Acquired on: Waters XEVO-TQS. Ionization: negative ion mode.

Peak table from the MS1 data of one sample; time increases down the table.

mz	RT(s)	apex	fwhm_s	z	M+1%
158.768	256	3.3e6	11	-	-
158.511	256	2.7e6	18	-	-
299.162	256	1.7e6	32	-	-
398.899	256	1.3e6	45	-	-
59.338	258	7.4e6	100	-	-
181.047	258	5.5e6	11	-	-
181.111	258	4.2e6	18	-	-
180.983	258	3.5e6	18	-	-
180.919	258	2.9e6	8	-	-
181.175	258	2.8e6	16	-	-
336.868	258	2.7e6	11	-	-
201.918	258	2.4e6	24	-	-
220.932	258	2.3e6	24	-	-
299.098	258	2.3e6	40	-	-
240.714	258	2.3e6	18	-	-
118.817	258	2.1e6	29	-	-
298.778	258	2.0e6	18	-	-
118.881	258	2.0e6	21	-	-
217.859	258	1.8e6	40	-	-
202.110	258	1.8e6	34	-	-
217.987	258	1.8e6	37	-	-
201.534	258	1.6e6	42	-	-
174.709	258	1.4e6	45	-	-
201.214	261	6.2e6	45	-	-
200.509	261	4.1e6	45	-	-
203.006	261	2.3e6	37	-	-
202.174	261	2.1e6	29	-	-
203.070	261	2.0e6	50	-	-
89.110	261	1.8e6	24	-	-
202.878	261	1.8e6	40	-	-
282.582	261	1.7e6	34	-	-
89.174	261	1.6e6	34	-	-
88.918	261	1.6e6	29	-	-
124.067	261	1.6e6	26	-	-
202.942	261	1.4e6	37	-	-
88.790	261	1.1e6	32	-	-
88.726	261	1.0e6	21	-	-
201.086	264	7.4e6	37	-	-
200.701	264	6.1e6	42	-	-
217.475	264	1.8e6	34	-	-
